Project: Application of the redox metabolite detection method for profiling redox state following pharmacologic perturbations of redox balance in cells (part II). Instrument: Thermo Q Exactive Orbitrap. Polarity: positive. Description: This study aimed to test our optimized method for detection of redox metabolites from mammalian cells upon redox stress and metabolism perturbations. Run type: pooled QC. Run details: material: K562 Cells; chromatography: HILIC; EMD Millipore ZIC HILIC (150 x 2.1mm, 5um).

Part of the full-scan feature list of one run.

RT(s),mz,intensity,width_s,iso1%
4,74.096,2.4e7,6,-
5,74.097,2.3e7,7,-
8,74.096,2.6e7,28,-
10,111.092,1.7e6,33,-
31,74.097,1.7e7,6,-
34,74.096,1.8e7,14,-
46,74.096,1.4e7,25,-
46,130.159,4.6e6,20,-
46,139.123,2.6e6,6,-
67,124.087,4.0e6,110,-
72,74.096,1.4e7,13,-
72,139.123,2.4e6,17,-
87,74.096,1.4e7,11,-
96,930.424,3.6e6,6,-
96,577.518,2.3e6,6,-
96,838.557,1.7e6,11,-
98,662.496,1.8e7,9,102
98,701.190,1.7e7,11,101
98,681.843,1.7e7,11,129
98,720.538,1.5e7,9,120
98,643.149,1.4e7,11,101
98,623.801,1.1e7,11,102
98,739.885,1.1e7,9,116
98,759.232,8.1e6,11,47
98,864.616,7.9e6,13,55
98,604.455,7.5e6,11,100
98,778.579,6.9e6,9,129
98,759.901,6.1e6,11,-
98,926.686,5.0e6,11,99
98,955.707,4.9e6,9,103
98,585.107,4.9e6,11,83
98,897.665,4.3e6,11,96
98,797.927,3.8e6,9,125
98,603.205,3.8e6,9,36
98,868.643,3.2e6,11,122
98,617.464,3.0e6,9,65
98,617.714,3.0e6,11,-
98,588.443,2.9e6,9,65
98,750.538,2.8e6,19,54
98,588.694,2.7e6,11,-
98,817.275,2.4e6,9,133
98,748.523,2.4e6,15,57
98,724.525,2.3e6,26,40
98,984.727,2.2e6,9,118
98,565.760,2.1e6,11,91
98,574.184,1.9e6,11,41
98,610.183,1.9e6,11,58
98,811.104,1.9e6,9,-
98,818.606,1.7e6,17,42
98,764.521,1.7e6,13,59
98,631.974,1.7e6,9,124
98,602.954,1.6e6,11,-
98,536.165,1.6e6,9,-
98,646.987,1.5e6,9,-
98,740.520,1.4e6,19,-
98,836.954,1.3e6,9,120
98,782.082,1.3e6,9,-
98,790.536,1.3e6,11,-
98,854.566,1.1e6,15,-
100,836.584,6.2e7,9,52
100,808.554,4.8e7,11,49
100,436.341,3.0e7,11,25
100,850.565,2.4e7,13,57
100,391.283,2.3e7,11,24
100,806.568,1.4e7,17,58
100,822.533,1.3e7,11,55
100,791.528,1.3e7,11,39
100,832.583,9.4e6,17,54
100,820.589,5.9e6,9,58
100,792.558,5.7e6,9,46
100,149.023,5.1e6,11,-
100,822.570,5.0e6,11,49
100,464.372,3.4e6,13,28
100,81.393,3.2e6,9,-
100,794.535,3.2e6,11,46
100,766.535,2.8e6,17,56
100,775.534,2.4e6,9,-
100,603.456,2.3e6,9,-
100,773.517,2.1e6,9,-
100,839.625,2.1e6,11,117
100,92.954,2.1e6,9,-
100,447.346,2.1e6,11,-
100,787.500,2.1e6,11,47
100,89.839,1.9e6,11,-
100,632.225,1.9e6,11,-
100,443.314,1.8e6,9,-
100,92.952,1.7e6,11,-
100,752.557,1.6e6,13,-
100,574.434,1.5e6,9,-
100,429.336,1.5e6,11,-
100,804.552,1.4e6,13,71
100,684.202,1.4e6,9,-
100,89.837,1.3e6,11,-
100,856.581,1.2e6,11,-
100,722.509,1.1e6,21,-
100,770.566,1.0e6,13,43
102,760.583,3.1e8,21,46
102,786.599,1.3e8,19,47
102,732.552,1.2e8,19,43
102,758.567,7.5e7,17,51
102,784.583,2.1e7,17,45
102,782.567,1.8e7,17,53
102,808.583,1.5e7,19,50
102,834.599,1.3e7,15,45
102,744.588,1.2e7,23,47
102,810.597,1.2e7,17,48
102,704.522,1.1e7,15,40
102,84.509,1.0e7,15,-
102,730.537,9.4e6,17,39
102,780.552,7.7e6,15,53
102,812.614,6.0e6,21,55
102,772.582,5.6e6,19,49
102,794.602,5.1e6,15,42
102,792.589,4.3e6,19,45
102,87.399,4.2e6,19,-
102,716.557,4.1e6,17,54
102,768.587,3.9e6,19,50
102,756.552,3.9e6,15,55
102,81.393,3.9e6,17,-
102,815.633,3.9e6,26,-
102,770.602,3.6e6,19,45
102,87.398,3.4e6,17,-
102,766.571,3.3e6,17,50
102,866.559,3.0e6,13,49
102,690.541,3.0e6,23,41
102,84.285,2.4e6,17,-
102,87.511,1.9e6,19,-
102,716.520,1.9e6,19,55
102,84.283,1.8e6,17,-
102,742.572,1.7e6,21,-
102,790.571,1.6e6,13,36
102,800.614,1.6e6,23,44
102,81.506,1.6e6,19,-
102,87.509,1.5e6,19,-
102,838.525,1.5e6,9,-
102,768.550,1.5e6,21,68
102,754.535,1.4e6,17,58
102,338.341,1.3e6,19,-
102,81.504,1.2e6,19,-
102,279.158,1.0e6,15,-
104,706.536,3.3e7,17,42
104,393.285,1.4e7,13,24
104,718.572,1.2e7,17,44
104,746.567,9.0e6,21,50
104,84.507,8.7e6,13,-
104,678.505,6.0e6,15,47
104,84.620,4.7e6,21,-
104,772.618,4.6e6,21,56
104,744.552,4.5e6,28,53
104,774.597,4.0e6,21,50
104,692.556,4.0e6,19,-
104,84.619,3.7e6,17,-
104,718.536,3.7e6,26,49
104,776.577,2.5e6,11,41
104,760.654,2.0e6,23,47
104,721.590,2.0e6,21,-
106,746.604,2.1e7,26,43
106,421.316,9.4e6,15,22
106,814.630,7.3e6,23,-
106,449.348,6.8e6,15,27
106,701.557,6.6e6,17,37
106,763.593,6.5e6,21,-
106,376.258,5.4e6,13,20
106,760.639,1.9e6,19,-
106,675.542,1.9e6,19,34
106,184.073,1.9e6,19,-
106,811.665,1.7e6,34,51
106,774.633,1.6e6,32,40
106,816.640,1.5e6,26,-
106,796.616,1.4e6,17,40
106,729.590,1.2e6,17,-
109,703.573,2.4e7,23,45
109,442.037,1.3e7,11,19
109,428.021,4.7e6,11,15
109,720.587,4.3e6,23,-
109,470.068,3.7e6,13,17
109,304.175,2.1e6,11,-
109,760.611,1.9e6,8,-
109,693.560,1.5e6,19,22
109,332.206,1.3e6,11,-
109,689.558,1.2e6,17,-
109,731.605,1.2e6,32,-
109,785.648,1.1e6,25,-
109,474.008,1.1e6,8,-
109,585.270,1.1e6,8,-
111,74.096,1.4e7,17,-
113,524.371,7.4e6,17,31
113,522.355,6.9e6,15,33
113,813.682,1.8e6,47,-
113,288.289,1.7e6,23,-
115,496.339,1.4e7,17,23
115,482.324,1.3e6,17,-
115,228.195,1.2e6,21,-
115,482.360,1.1e6,17,-
117,113.060,2.0e6,11,-
117,494.324,1.2e6,19,-
117,219.123,1.2e6,9,-
117,115.123,1.1e6,21,-
119,74.096,1.9e7,41,7
119,114.037,1.1e7,6,7
